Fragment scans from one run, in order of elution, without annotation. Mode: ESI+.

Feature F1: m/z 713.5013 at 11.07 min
(161.0944;4); (169.1034;4); (179.1055;4); (185.0810;4); (189.1415;4); (226.1671;4); (253.1049;5); (301.2083;7); (327.1858;5); (347.2191;5); (359.1958;4); (399.3256;4); (515.4427;4); (533.4228;5); (581.4745;4); (593.4474;8); (594.4442;5); (596.4597;4); (653.4728;12); (654.4751;9); (655.4901;7); (657.3196;4); (677.4643;4); (709.4542;4); (710.5020;5); (711.4005;5); (711.4778;9); (713.4949;100)

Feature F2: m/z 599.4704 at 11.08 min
(104.9890;2); (141.0503;2); (158.9654;3); (193.0772;3); (209.1310;2); (213.0520;2); (234.1530;2); (244.9244;4); (272.1622;3); (300.1070;2); (337.2701;3); (343.1732;3); (345.2105;2); (349.2391;2); (356.2967;3); (357.2779;2); (362.9583;2); (463.4412;3); (477.4926;3); (515.4293;2); (523.4482;2); (524.4733;3); (540.4539;3); (596.3983;2); (596.4323;3); (596.4686;7); (597.4496;13); (599.4628;100)

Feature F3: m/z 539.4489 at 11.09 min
(131.0967;7); (135.1428;7); (161.1371;8); (169.1002;6); (171.0968;7); (197.1304;7); (200.9576;7); (243.2205;7); (264.9926;8); (278.2826;6); (285.2578;6); (331.9656;6); (346.3143;7); (352.3629;6); (400.3598;12); (445.4102;6); (459.4736;6); (466.3851;7); (478.4412;7); (480.4456;7); (518.4830;6); (523.4619;14); (536.3610;11); (536.6146;26); (537.4091;12); (537.5665;10); (537.6102;16); (539.4420;100)

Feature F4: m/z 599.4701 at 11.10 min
(114.0965;3); (133.0983;2); (146.1134;2); (151.0772;2); (159.0797;2); (160.9756;2); (166.0733;3); (226.9516;6); (277.2154;2); (299.1115;2); (313.1549;2); (324.1648;2); (327.1531;2); (341.0676;2); (341.2441;3); (348.2320;2); (383.2903;2); (464.4388;3); (532.2875;2); (539.4426;5); (540.4417;2); (556.4612;2); (578.5070;2); (583.5011;3); (596.4322;3); (596.4680;2); (597.4624;12); (599.4632;100)

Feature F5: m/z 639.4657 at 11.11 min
(163.1139;4); (165.0924;4); (180.0174;4); (183.0621;5); (195.0653;5); (218.1987;4); (223.0647;5); (277.2295;4); (291.1450;4); (308.2958;4); (312.2961;6); (362.9433;4); (369.2572;4); (377.0735;4); (397.2836;4); (445.3958;4); (461.3357;4); (560.4879;4); (579.4382;11); (581.4493;6); (581.5412;4); (582.4407;6); (593.4664;6); (636.4612;4); (637.4451;7); (637.4810;9); (637.5497;5); (639.4590;100)

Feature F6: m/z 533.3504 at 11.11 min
(132.0877;7); (144.0709;8); (149.0925;8); (152.0721;7); (158.9768;8); (213.0751;8); (226.9523;16); (236.0635;8); (272.2670;7); (294.9439;9); (297.2385;7); (331.2228;8); (441.3956;7); (451.2303;7); (463.3750;7); (464.3802;7); (489.8126;8); (513.4740;8); (515.3380;18); (516.4413;7); (518.2793;7); (530.3704;8); (530.4514;22); (530.5043;14); (531.3833;16); (531.4352;35); (531.5444;7); (533.3457;100)

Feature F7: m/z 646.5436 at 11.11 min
(157.1127;6); (163.1647;9); (181.0925;7); (190.1322;7); (235.0943;50); (235.1559;7); (236.0967;12); (251.1212;6); (275.1317;6); (281.1428;7); (362.9206;9); (391.1742;6); (437.7236;6); (512.4462;6); (523.4530;9); (555.4335;7); (559.3950;11); (562.4257;6); (580.4666;6); (581.4485;9); (582.4550;9); (601.6839;7); (625.4354;7); (642.4927;8); (643.4954;21); (644.4855;14); (644.5295;27); (646.5369;100)

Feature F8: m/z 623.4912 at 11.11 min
(95.0884;19); (110.0762;19); (213.0707;22); (235.0926;19); (252.2706;48); (264.2672;100); (291.2163;19); (297.1703;30); (311.1848;19); (313.2676;27); (358.3674;19); (392.2851;20); (409.2922;22); (414.7033;20); (454.0886;24); (465.4464;24); (479.3691;19); (508.3993;19); (521.3849;70); (522.3855;26); (562.4728;19); (565.4338;71); (592.3372;21); (606.5403;100); (607.5448;21); (608.5590;24); (621.3209;29); (621.4355;41)

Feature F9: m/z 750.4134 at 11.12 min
(135.1012;5); (160.9579;5); (226.9534;8); (331.1464;5); (391.2473;10); (400.2206;5); (469.2480;5); (472.2924;5); (493.2762;7); (494.5670;5); (613.4758;5); (615.4707;5); (643.4141;6); (679.5292;5); (690.9896;5); (693.3466;5); (694.3474;5); (707.4436;7); (709.3773;100); (710.3818;57); (711.3792;58); (712.3796;27); (735.4775;8); (746.8433;5); (747.5090;11); (748.4388;5); (748.5908;6); (750.4125;7)

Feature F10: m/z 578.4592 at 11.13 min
(123.0634;9); (152.0762;11); (178.1161;9); (199.1142;11); (237.1262;9); (254.2799;9); (270.9718;9); (284.1313;10); (330.2370;11); (332.2544;100); (345.1567;9); (348.2251;11); (370.2735;30); (386.3128;9); (426.3245;9); (449.3546;14); (450.3326;13); (463.4228;10); (499.4533;13); (519.3995;10); (560.4406;12); (562.4622;15); (566.8528;11); (575.4225;22); (576.4330;22); (576.4631;29); (576.5048;10); (578.4531;95)

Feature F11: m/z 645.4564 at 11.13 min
(146.1137;8); (168.1421;10); (180.1539;11); (201.1612;8); (235.0914;84); (279.1412;8); (283.1491;9); (305.1696;8); (333.1313;8); (362.9250;8); (363.1525;9); (387.2131;8); (429.4316;10); (486.4860;8); (488.4062;9); (507.4178;8); (536.4429;9); (552.1838;10); (575.4435;10); (578.4600;12); (587.5070;11); (609.5229;9); (627.4539;8); (628.5089;10); (641.4813;21); (642.4975;61); (643.4950;100); (645.4514;71)

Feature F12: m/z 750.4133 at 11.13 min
(223.0651;4); (226.9482;5); (387.1914;4); (419.2191;4); (463.2750;4); (479.3524;4); (494.5570;4); (656.3306;4); (693.3401;11); (709.3815;100); (710.3825;49); (711.3799;46); (712.3806;24); (712.5239;4); (735.4872;5); (747.5014;11); (747.5391;12); (748.5374;5)

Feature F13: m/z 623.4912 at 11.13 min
(91.0527;8); (140.0409;9); (228.1140;9); (235.1108;10); (240.1547;8); (264.2692;19); (265.2757;12); (304.6935;9); (305.2101;13); (352.8981;8); (353.2277;10); (365.2720;9); (397.2408;8); (409.2976;10); (423.3138;12); (465.3679;8); (521.3782;24); (522.3782;22); (555.4413;10); (565.4447;11); (566.4462;23); (606.5482;10); (607.5413;10); (620.4140;11); (620.4879;11); (621.4448;25); (621.5064;15); (623.4856;100)

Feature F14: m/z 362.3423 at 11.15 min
(117.0689;6); (157.0983;5); (158.9630;18); (163.1424;7); (226.9515;17); (360.2356;8); (362.3370;100)

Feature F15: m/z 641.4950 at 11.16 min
(103.0268;4); (139.0396;5); (158.1102;4); (171.1364;4); (183.0590;5); (194.1247;4); (195.0642;8); (264.2664;6); (282.2896;4); (295.2013;4); (323.2527;5); (343.0970;4); (345.2201;4); (354.3059;4); (383.2602;4); (387.2216;4); (392.2863;5); (399.3027;5); (477.3421;6); (499.3852;4); (513.7283;4); (579.4440;16); (581.4641;9); (583.4757;4); (620.5569;4); (622.5510;5); (639.4602;54); (641.4924;100)

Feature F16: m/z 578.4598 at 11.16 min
(204.1393;14); (218.1476;19); (289.2380;54); (290.2449;17); (306.2438;16); (314.1816;15); (332.2535;34); (353.2128;15); (368.2899;33); (370.2713;29); (379.8121;14); (408.3186;19); (409.3259;17); (427.3191;16); (438.3369;19); (450.3299;46); (451.3383;35); (481.4366;14); (492.3773;58); (493.3843;17); (502.2625;15); (560.4523;20); (561.4495;21); (562.4581;100); (563.4590;35); (575.4918;36); (576.4710;30); (578.4541;37)

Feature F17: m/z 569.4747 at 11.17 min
(158.9618;10); (159.9701;5); (159.9953;6); (186.0983;7); (226.9482;14); (244.2157;5); (247.0511;5); (257.2302;5); (277.2163;5); (294.9362;7); (315.1878;11); (341.3702;6); (353.2652;6); (355.2731;5); (362.9225;10); (388.3150;6); (410.7300;5); (430.9241;7); (431.9189;6); (441.3719;6); (507.4516;5); (515.3987;5); (551.4460;8); (566.4809;8); (566.5977;5); (567.3903;14); (567.4576;23); (569.4718;100)

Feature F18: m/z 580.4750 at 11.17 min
(289.2373;14); (318.2384;14); (332.2536;15); (368.3058;7); (369.2992;9); (372.2903;20); (401.2912;7); (411.3503;7); (422.3472;7); (438.3317;18); (449.3327;7); (450.3373;37); (451.3338;7); (480.3877;8); (492.3795;43); (493.3805;15); (560.4463;7); (561.4455;7); (562.4569;72); (563.4642;48); (564.4637;12); (577.4799;9); (577.5189;31); (578.3716;8); (578.4528;35); (578.5204;21); (578.6178;8); (580.4701;100)

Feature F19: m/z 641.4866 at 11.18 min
(133.1011;3); (172.1220;3); (183.0616;4); (183.0805;3); (205.0816;3); (219.0940;3); (232.0905;3); (235.0898;3); (277.1823;3); (317.2228;3); (331.1405;3); (359.9590;3); (371.1041;3); (400.3373;3); (422.3880;3); (427.3026;5); (478.3079;3); (487.4208;5); (579.4380;7); (581.4634;3); (582.4548;5); (599.5156;6); (600.5056;3); (637.4503;3); (638.4294;3); (639.1047;3); (639.4567;34); (641.4824;100)

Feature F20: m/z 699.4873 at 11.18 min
(97.0629;7); (183.0614;10); (215.1788;6); (226.9533;11); (249.1578;7); (249.2206;6); (277.1765;6); (299.2157;6); (323.0952;8); (353.2390;6); (362.3304;7); (419.1749;7); (425.2357;6); (447.4052;7); (449.3269;6); (527.4329;6); (569.4253;7); (590.5094;6); (613.4399;7); (629.4706;10); (630.4718;9); (639.4729;17); (640.4652;19); (696.5027;9); (697.4442;11); (697.4998;16); (697.9514;6); (699.4791;100)

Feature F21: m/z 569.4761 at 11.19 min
(93.0675;5); (115.0363;4); (145.1028;5); (150.0836;4); (158.9597;4); (226.9542;7); (253.2554;4); (264.2651;5); (313.2756;4); (317.2016;4); (321.2519;4); (356.2979;4); (362.9236;11); (387.3116;4); (404.2054;4); (414.2872;5); (511.4076;5); (533.3182;5); (535.8262;5); (536.2593;4); (548.4914;4); (566.3451;4); (566.4836;9); (566.6171;4); (566.8019;4); (567.4558;15); (567.6362;7); (569.4732;100)

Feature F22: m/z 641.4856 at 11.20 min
(136.1237;3); (146.1042;3); (161.1326;3); (181.0849;3); (183.0615;3); (195.0574;3); (284.1819;3); (312.2054;3); (343.2443;3); (349.2699;3); (383.2718;3); (388.2480;3); (388.2794;3); (401.2836;3); (407.2762;3); (420.3654;3); (431.3934;3); (487.8130;3); (506.5041;3); (581.4603;5); (582.4598;6); (583.4496;3); (599.5021;7); (635.4164;4); (638.3599;4); (638.5013;3); (639.4592;24); (641.4818;100)

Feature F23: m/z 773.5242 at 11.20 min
(145.0955;10); (147.1163;9); (158.9624;16); (226.9497;21); (292.1386;9); (335.1836;10); (340.1979;9); (345.1496;9); (374.2391;9); (430.9264;12); (467.2680;9); (473.0700;13); (496.2852;9); (498.8874;14); (561.3090;9); (566.8955;9); (577.5275;11); (619.4089;9); (625.2926;9); (639.4565;10); (663.4071;9); (711.5615;9); (753.5711;12); (758.6595;9); (770.5335;12); (771.5120;14); (771.5671;24); (773.5174;100)

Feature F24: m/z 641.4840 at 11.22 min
(105.0728;1); (164.0662;1); (213.1396;1); (226.9491;1); (233.1920;1); (265.1357;1); (301.2084;1); (315.2791;1); (365.2224;1); (371.1763;1); (400.2769;1); (444.5463;1); (448.2636;1); (469.3673;1); (488.4149;1); (507.4005;1); (572.3584;1); (575.4767;1); (581.4534;2); (599.4978;1); (600.5016;1); (601.5225;1); (637.4929;1); (637.6050;1); (638.4601;1); (639.4028;1); (639.4567;11); (641.4777;100)

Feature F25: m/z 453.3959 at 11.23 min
(95.0866;3); (173.1230;3); (191.1768;2); (225.9039;3); (226.2420;2); (243.1774;2); (311.2492;2); (333.3202;2); (335.8175;2); (377.3098;2); (411.2497;3); (413.2662;2); (414.4202;2); (415.2998;2); (419.3046;2); (427.3924;2); (436.4467;2); (450.2548;2); (450.3862;5); (450.4926;2); (451.2498;2); (451.3619;3); (453.3918;100)

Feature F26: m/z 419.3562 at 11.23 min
(79.0096;10); (99.0454;8); (125.0564;11); (141.0555;8); (146.1160;8); (149.0222;7); (153.0534;100); (167.0625;9); (177.1611;8); (181.0820;8); (221.0482;10); (249.1448;8); (309.1215;8); (321.1514;10); (325.6577;8); (360.2567;8); (417.3800;7)

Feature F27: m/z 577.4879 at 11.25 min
(164.0659;35); (328.2584;42); (329.2704;29); (330.2377;47); (332.2559;26); (368.2925;37); (369.2986;36); (370.2720;69); (370.3073;55); (372.2853;33); (388.3248;27); (401.3857;36); (409.3285;29); (410.3008;56); (410.3305;32); (412.3193;54); (428.3449;36); (451.3753;33); (452.3518;100); (453.3513;27); (463.4263;37); (468.3831;34); (560.4941;35); (561.4521;31); (562.4565;68); (563.4592;36); (574.4788;42); (575.4620;53)

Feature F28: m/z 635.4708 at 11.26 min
(158.9893;12); (159.1148;10); (169.1136;10); (181.1246;10); (211.0926;100); (212.0972;25); (213.1028;11); (226.9465;26); (234.9792;10); (239.1252;9); (311.2172;10); (320.0427;10); (362.9186;12); (452.3301;10); (508.3050;10); (557.4922;19); (565.4789;17); (586.3988;10); (612.5313;9); (616.4327;9); (617.4501;25); (618.4586;35); (632.4402;16); (632.4927;21); (632.5317;10); (633.4286;17); (633.4956;17); (635.4640;91)

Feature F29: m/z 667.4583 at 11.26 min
(108.0786;4); (140.0453;5); (156.1040;5); (197.1053;4); (239.1006;4); (243.9319;4); (264.2416;5); (264.2683;5); (294.9461;4); (312.2327;5); (327.1458;5); (343.2213;4); (396.1300;5); (411.2451;5); (431.9050;5); (437.3239;5); (464.3458;4); (511.5590;5); (587.8939;4); (599.4628;100); (600.4641;58); (601.4715;15); (611.4633;7); (623.6497;5); (664.3615;5); (665.4766;10); (665.5342;7); (665.5475;7)

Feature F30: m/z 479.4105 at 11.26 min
(111.0409;2); (136.0838;2); (137.1283;2); (199.0746;1); (204.0619;2); (226.9577;1); (228.2729;1); (243.2888;1); (265.2455;1); (270.2870;2); (294.2333;2); (318.2329;1); (364.1766;1); (408.3764;2); (409.3261;1); (412.7802;1); (416.3781;1); (441.3376;4); (441.4164;2); (458.4163;2); (474.8651;2); (476.3994;4); (476.7754;2); (477.3610;1); (477.4096;2); (479.4062;100)

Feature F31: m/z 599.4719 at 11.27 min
(596.4728;1); (597.4691;2); (599.4661;100)

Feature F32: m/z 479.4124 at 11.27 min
(111.0389;1); (201.1553;1); (217.0511;1); (221.2256;1); (225.2610;1); (228.2681;1); (256.2977;1); (270.3133;1); (342.7459;1); (404.3484;1); (439.1448;1); (440.1422;1); (441.1198;1); (441.3025;1); (441.4250;1); (459.4526;1); (461.1820;1); (461.4727;1); (462.3025;1); (462.4737;1); (463.4544;1); (465.5262;1); (472.3142;1); (474.3060;1); (476.2238;1); (476.5192;1); (477.4097;2); (479.4064;100)

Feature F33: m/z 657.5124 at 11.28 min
(109.0991;4); (153.0924;4); (199.0887;4); (213.0696;4); (226.9579;5); (233.0735;7); (246.1503;5); (250.8754;4); (301.0872;4); (353.2642;4); (360.2223;4); (409.2883;4); (441.3247;4); (445.3813;4); (473.3312;4); (503.3411;4); (519.3856;6); (520.3204;5); (537.4523;4); (537.5030;4); (597.4824;11); (609.5059;4); (653.4872;7); (654.4827;9); (655.3646;4); (655.4882;63); (655.8487;5); (657.5029;100)

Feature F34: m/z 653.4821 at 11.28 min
(173.1362;7); (219.2025;7); (233.0785;14); (235.0769;8); (249.1602;9); (316.3151;8); (320.2316;8); (355.2046;7); (380.2843;9); (387.1891;7); (399.2592;10); (411.3825;7); (439.5078;7); (442.3162;8); (477.4486;12); (501.4273;7); (515.4363;11); (518.3973;7); (519.4083;7); (545.3713;8); (557.4854;7); (589.5457;7); (593.4652;8); (597.4871;7); (650.5023;9); (651.4539;15); (651.5096;18); (653.4739;100)

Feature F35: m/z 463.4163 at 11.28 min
(158.9618;3); (206.9952;3); (226.9534;3); (254.2884;3); (326.8795;3); (333.0728;3); (352.8004;4); (362.2575;3); (414.3022;3); (428.2235;3); (460.4189;2); (461.2803;3); (461.3271;3); (461.3880;2); (461.4196;6); (463.4113;100)

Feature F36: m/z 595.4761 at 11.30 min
(109.1013;1); (161.1400;1); (223.1691;1); (229.0860;1); (323.1699;1); (388.2438;1); (397.2882;1); (456.8418;1); (463.4036;1); (475.5819;1); (482.7574;1); (499.2999;1); (549.8292;1); (553.4193;1); (578.5162;1); (592.3635;1); (592.4654;1); (592.5058;1); (593.4217;1); (593.4649;1); (593.4734;2); (593.5110;2); (595.4705;100)

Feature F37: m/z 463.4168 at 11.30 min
(165.1336;7); (192.8785;7); (205.9002;7); (226.9552;15); (244.9654;8); (282.0651;6); (376.8693;10); (442.3377;7); (460.4606;7); (460.8066;7); (461.3109;8); (461.3661;14); (461.3929;10); (463.4108;100)

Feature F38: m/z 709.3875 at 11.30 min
(109.1034;17); (121.1102;25); (133.1055;18); (149.1292;17); (163.1523;17); (171.1169;16); (209.1084;19); (406.2161;18); (407.2959;16); (444.1814;16); (454.3990;16); (478.4639;16); (521.4022;18); (553.4661;21); (555.3922;17); (593.4536;23); (594.4506;24); (611.4541;22); (631.4764;19); (641.4759;39); (643.5131;19); (653.4722;100); (654.4748;17); (705.4781;28); (705.5832;25); (706.4919;22); (706.5478;29); (707.4958;23)

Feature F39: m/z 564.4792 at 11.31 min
(105.0830;9); (158.9720;12); (187.1121;9); (199.9999;7); (226.9509;28); (234.1840;8); (266.2453;9); (272.1920;8); (290.2474;8); (294.9352;15); (300.2697;7); (307.2203;8); (313.2751;15); (336.3248;8); (351.1729;7); (353.3058;8); (362.9257;28); (364.9335;8); (395.2874;8); (429.7081;8); (430.9149;24); (546.4937;8); (548.5046;10); (561.3765;11); (561.4357;17); (561.4692;17); (562.4645;54); (564.4734;100)

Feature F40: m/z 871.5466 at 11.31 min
(164.9265;10); (196.1345;10); (226.9517;20); (294.9546;18); (295.9377;13); (303.9886;10); (460.1888;9); (465.2735;11); (479.2590;18); (493.2526;20); (494.2642;16); (495.2689;11); (496.2740;9); (566.2902;15); (567.3008;36); (568.3022;12); (592.2602;12); (593.2764;13); (594.2434;11); (595.4683;14); (771.4407;21); (772.4678;14); (854.5558;13); (868.5532;11); (868.6010;15); (869.5899;11); (869.6473;10); (871.5378;100)

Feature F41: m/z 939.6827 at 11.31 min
(123.1120;6); (158.9635;7); (226.9488;12); (254.0888;8); (276.1201;6); (279.1512;6); (301.1475;8); (362.9229;8); (373.2807;8); (389.2602;8); (430.9159;7); (431.9265;8); (479.4113;8); (485.3628;7); (569.2013;7); (631.3036;11); (681.3401;7); (690.4620;7); (775.5543;8); (801.5186;9); (859.5107;8); (935.5256;7); (935.5852;7); (937.5468;8); (937.6125;9); (937.6580;17); (937.8929;12); (939.6740;100)

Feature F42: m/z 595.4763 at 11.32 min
(185.0893;1); (574.5231;1); (592.3372;1); (592.4641;1); (592.4980;1); (592.6053;1); (593.4581;1); (593.5079;1); (595.4708;100)

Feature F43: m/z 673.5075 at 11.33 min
(136.0912;4); (159.1153;3); (167.1579;3); (169.0417;3); (199.0555;3); (264.2683;4); (300.2666;3); (309.2410;3); (321.1983;3); (429.3126;3); (459.3684;3); (517.4612;5); (545.3723;3); (545.4192;5); (553.4553;4); (571.4835;3); (611.4588;4); (612.4655;3); (613.4719;9); (614.4843;5); (615.4971;3); (643.4188;3); (648.2948;4); (669.9698;4); (670.4957;7); (671.4865;24); (671.5508;7); (673.5021;100)

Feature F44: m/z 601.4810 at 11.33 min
(598.4745;4); (599.4652;100); (601.4747;15)

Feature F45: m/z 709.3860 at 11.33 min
(139.0418;35); (151.1510;35); (175.1451;30); (209.1144;26); (227.0934;25); (239.1167;26); (289.1659;25); (367.3332;27); (371.2382;25); (406.2147;36); (407.2298;32); (487.3342;28); (521.4619;30); (593.4528;66); (604.4373;29); (633.4265;25); (641.4811;91); (642.4847;47); (643.4826;33); (653.4816;100); (654.4715;36); (675.1572;29); (679.3474;26); (705.4811;31); (705.5990;25); (706.4990;28); (707.4542;26); (707.4957;48)

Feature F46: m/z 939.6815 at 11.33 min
(158.9722;8); (213.1341;8); (226.9557;13); (231.1333;8); (267.2338;8); (364.2081;8); (364.9378;7); (420.2309;7); (479.4094;9); (495.5558;10); (498.8914;11); (515.4120;8); (522.6113;11); (566.9127;7); (571.5073;7); (593.2741;7); (663.4432;8); (669.5269;7); (714.3678;7); (797.4799;8); (806.5942;7); (837.4989;8); (867.5889;7); (873.5477;8); (892.6115;7); (937.5798;14); (937.6584;35); (939.6725;100)

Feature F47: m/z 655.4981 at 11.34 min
(595.4695;2); (596.4714;2); (653.4764;33); (655.4929;100)

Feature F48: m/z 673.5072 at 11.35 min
(141.0651;7); (160.1160;8); (164.9215;6); (167.0678;7); (177.1216;7); (222.1655;6); (259.1648;6); (270.9720;7); (278.1614;6); (314.1497;6); (335.2128;6); (362.9177;6); (368.1728;6); (373.2310;6); (386.2780;6); (413.2696;6); (503.3422;6); (505.3416;7); (506.3474;7); (535.4006;8); (541.4891;6); (612.4541;6); (613.4756;6); (657.5964;7); (670.5091;8); (671.4849;60); (671.7315;9); (673.5003;100)

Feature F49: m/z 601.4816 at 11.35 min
(598.4814;6); (599.4652;100); (601.4741;15)

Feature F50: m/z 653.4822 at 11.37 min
(100.1121;1); (147.0848;1); (183.0669;2); (199.0892;1); (264.2650;1); (283.1528;1); (365.2761;1); (397.2313;1); (441.3165;1); (486.4442;1); (533.5018;1); (533.7363;1); (535.2594;1); (537.4627;1); (555.4688;2); (556.4673;1); (582.4592;2); (593.4553;2); (594.4598;1); (595.4740;2); (596.4752;1); (597.4873;1); (638.4906;1); (650.4879;2); (650.5409;1); (651.4592;1); (651.5154;3); (653.4765;100)

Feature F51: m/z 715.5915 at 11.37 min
(593.4509;3); (596.4681;2); (653.4720;7); (654.4814;5); (655.4836;2); (671.5562;6); (672.5727;3); (698.6610;1); (712.5395;2); (713.5002;32); (713.5632;5); (715.5842;100)

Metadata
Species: Cyanobacteria
MS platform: maXis
Preparation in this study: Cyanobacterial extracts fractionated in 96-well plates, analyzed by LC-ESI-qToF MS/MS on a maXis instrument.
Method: LC-ESI-qToF MS/MS, maXis
Study: Cyanobacteria
